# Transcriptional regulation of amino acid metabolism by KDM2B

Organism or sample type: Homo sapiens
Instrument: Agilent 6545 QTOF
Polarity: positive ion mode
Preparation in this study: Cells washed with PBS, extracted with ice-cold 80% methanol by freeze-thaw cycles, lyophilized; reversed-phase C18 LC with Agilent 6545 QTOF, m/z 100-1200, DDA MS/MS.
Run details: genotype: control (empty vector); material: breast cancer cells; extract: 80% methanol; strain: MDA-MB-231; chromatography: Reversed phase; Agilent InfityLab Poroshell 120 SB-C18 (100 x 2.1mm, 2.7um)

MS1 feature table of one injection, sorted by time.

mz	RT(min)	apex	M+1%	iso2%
200.0402	1.18	2.2e5	-	-
378.7763	1.20	1.6e6	-	-
546.6129	1.20	1.5e6	-	-
386.7143	1.20	1.5e6	-	-
436.7342	1.20	1.5e6	-	-
550.6067	1.20	1.4e6	-	-
364.9154	1.20	1.4e6	-	-
606.5691	1.20	1.4e6	-	-
516.6760	1.20	1.3e6	-	-
504.6276	1.20	1.3e6	-	-
366.9127	1.20	1.2e6	-	-
608.5658	1.20	1.2e6	-	-
445.8394	1.20	1.2e6	-	-
782.4416	1.20	1.1e6	-	-
250.9955	1.20	1.1e6	-	-
308.9542	1.20	1.1e6	-	-
564.5849	1.20	1.1e6	-	-
780.4452	1.20	9.9e5	-	-
424.8711	1.20	9.4e5	-	-
604.5706	1.20	8.9e5	-	-
632.5941	1.20	8.6e5	-	-
784.4373	1.20	8.3e5	-	-
562.5860	1.20	8.3e5	-	-
271.0391	1.20	8.2e5	-	-
798.4144	1.20	8.2e5	-	-
666.5249	1.20	8.1e5	-	-
494.6463	1.20	8.1e5	-	-
401.9130	1.20	8.0e5	-	-
316.9855	1.20	7.7e5	-	-
403.9089	1.20	7.6e5	-	-
664.5258	1.20	7.4e5	-	-
197.1006	1.20	7.0e5	-	-
482.8297	1.20	6.8e5	-	-
796.4165	1.20	6.8e5	-	-
155.0425	1.20	6.4e5	-	-
124.0370	1.20	6.2e5	-	-
610.5624	1.20	6.2e5	-	-
422.8736	1.20	6.2e5	-	-
225.0342	1.20	5.9e5	-	-
778.4481	1.20	5.6e5	-	-
381.9273	1.20	5.5e5	-	-
692.5501	1.20	4.2e5	-	-
528.6548	1.20	4.0e5	-	-
662.5302	1.20	3.7e5	-	-
177.0242	1.20	3.6e5	-	-
680.5027	1.20	3.4e5	-	-
578.6748	1.20	3.3e5	-	-
846.4396	1.20	3.2e5	-	-
301.9693	1.20	2.9e5	-	-
161.1282	1.20	2.7e5	-	-
235.9666	1.20	2.0e5	-	-
848.4325	1.20	1.9e5	-	-
287.9384	1.21	1.6e6	-	-
151.0474	1.21	1.5e6	-	-
376.9274	1.21	1.4e6	-	-
342.8466	1.21	1.3e6	-	-
378.9250	1.21	1.3e6	-	-
449.8825	1.21	1.3e6	-	-
106.0500	1.21	1.1e6	-	-
218.1856	1.21	9.6e5	-	-
189.1341	1.21	9.6e5	-	-
229.9797	1.21	9.1e5	-	-
379.9299	1.21	8.4e5	-	-
368.9573	1.21	8.4e5	-	-
509.8379	1.21	7.5e5	-	-
399.1436	1.21	7.4e5	-	-
451.8782	1.21	7.0e5	-	-
246.1807	1.21	4.7e5	-	-
531.8186	1.21	3.7e5	-	-
399.9061	1.21	3.5e5	-	-
238.0445	1.21	3.2e5	-	-
520.7160	1.21	3.2e5	-	-
289.0165	1.22	1.6e6	-	-
205.0676	1.22	1.4e6	-	-
283.9872	1.22	1.1e6	-	-
349.9380	1.22	9.6e5	-	-
393.9195	1.22	7.2e5	-	-
178.0084	1.22	6.2e5	-	-
344.8434	1.22	6.0e5	-	-
360.0743	1.22	5.9e5	-	-
462.9809	1.22	5.1e5	-	-
407.8977	1.22	5.1e5	-	-
375.0894	1.22	5.0e5	-	-
347.9957	1.22	5.0e5	-	-
349.1207	1.22	4.7e5	-	-
571.8369	1.22	4.6e5	-	-
569.8404	1.22	4.5e5	-	-
383.9721	1.22	4.5e5	-	-
216.0625	1.22	4.1e5	-	-
341.9467	1.22	3.7e5	-	-
440.9251	1.22	3.6e5	-	-
441.9301	1.22	3.5e5	-	-
371.1029	1.22	3.1e5	-	-
380.9693	1.23	1.6e6	-	-
372.0864	1.23	1.5e6	-	-
502.9998	1.23	1.1e6	-	-
108.0115	1.23	9.1e5	-	-
284.8881	1.23	8.3e5	-	-
524.9821	1.23	7.6e5	-	-
511.8815	1.23	7.3e5	-	-
408.9759	1.23	6.4e5	-	-
336.8389	1.23	5.2e5	-	-
445.9721	1.23	5.0e5	-	-
430.9570	1.23	4.9e5	-	-
94.0654	1.23	4.5e5	-	-
644.9399	1.23	4.3e5	-	-
495.0486	1.23	3.7e5	-	-
502.0145	1.23	3.1e5	-	-
513.8781	1.23	2.6e5	-	-
517.0303	1.23	2.2e5	-	-
475.0053	1.23	2.2e5	-	-
518.9731	1.23	2.2e5	-	-
520.0091	1.23	1.6e5	-	-
304.0314	1.24	1.6e6	-	-
327.9563	1.24	1.3e6	-	-
331.1102	1.24	1.3e6	-	-
305.9746	1.24	1.2e6	-	-
481.0172	1.24	1.1e6	-	-
85.0288	1.24	1.1e6	-	-
551.9008	1.24	1.1e6	-	-
317.0951	1.24	1.0e6	-	-
459.0363	1.24	1.0e6	-	-
573.8813	1.24	1.0e6	-	-
87.0444	1.24	9.8e5	-	-
86.0605	1.24	9.7e5	-	-
100.9886	1.24	9.3e5	-	-
254.1494	1.24	9.0e5	-	-
437.0541	1.24	8.2e5	-	-
116.9948	1.24	7.8e5	-	-
529.9184	1.24	7.7e5	-	-
600.9771	1.24	6.6e5	-	-
301.0289	1.24	6.6e5	-	-
507.9362	1.24	6.4e5	-	-
622.9589	1.24	6.2e5	-	-
442.9697	1.24	5.9e5	-	-
578.9939	1.24	5.6e5	-	-
485.9543	1.24	5.5e5	-	-
166.0528	1.24	5.5e5	-	-
400.0507	1.24	5.5e5	-	-
557.0120	1.24	5.2e5	-	-
469.8966	1.24	4.9e5	-	-
97.0287	1.24	4.5e5	-	-
649.8771	1.24	4.5e5	-	-
386.9930	1.24	4.2e5	-	-
377.0330	1.24	4.2e5	-	-
514.0276	1.24	3.8e5	-	-
671.8594	1.24	3.8e5	-	-
378.0678	1.24	3.6e5	-	-
627.8953	1.24	3.5e5	-	-
271.0530	1.24	3.4e5	-	-
693.8414	1.24	3.4e5	-	-
543.9491	1.24	3.2e5	-	-
423.9904	1.24	3.1e5	-	-
322.1102	1.24	3.1e5	-	-
600.8006	1.24	2.9e5	-	-
436.0699	1.24	2.8e5	-	-
720.9362	1.24	2.7e5	-	-
742.9156	1.24	2.6e5	-	-
295.1125	1.24	2.6e5	-	-
470.0642	1.24	2.5e5	-	-
492.0458	1.24	2.1e5	-	-
174.8956	1.24	1.9e5	-	-
93.0566	1.24	1.8e5	-	-
109.0285	1.24	1.6e5	-	-
136.0479	1.25	1.3e6	-	-
180.0863	1.25	1.3e6	-	-
360.8833	1.25	1.0e6	-	-
480.8413	1.25	7.7e5	-	-
398.8391	1.25	6.6e5	-	-
502.8234	1.25	6.1e5	-	-
404.0244	1.25	6.1e5	-	-
420.9869	1.25	5.4e5	-	-
404.8470	1.25	4.9e5	-	-
316.1109	1.25	4.1e5	-	-
622.7822	1.25	3.7e5	-	-
458.8597	1.25	3.0e5	-	-
168.0323	1.25	2.5e5	-	-
631.8416	1.25	2.3e5	-	-
728.0472	1.25	2.0e5	-	-
527.8550	1.25	1.9e5	-	-
111.0554	1.25	1.7e5	-	-
112.9999	1.26	1.3e6	-	-
245.1354	1.26	9.4e5	-	-
173.1646	1.26	7.0e5	-	-
181.0327	1.26	4.7e5	-	-
440.8242	1.26	4.4e5	-	-
452.0530	1.26	3.1e5	-	-
706.0651	1.26	1.9e5	-	-
282.1174	1.27	9.0e5	13	-
378.8238	1.27	5.4e5	-	-
229.1288	1.27	4.8e5	-	-
186.9998	1.27	4.5e5	-	-
315.1417	1.27	4.5e5	-	-
432.7403	1.27	2.5e5	-	-
496.7380	1.27	2.3e5	-	-
341.0026	1.27	2.3e5	-	-
891.9672	1.27	2.0e5	-	-
202.0142	1.27	1.9e5	-	-
172.1521	1.29	3.6e5	-	-
230.9638	1.29	3.0e5	-	-
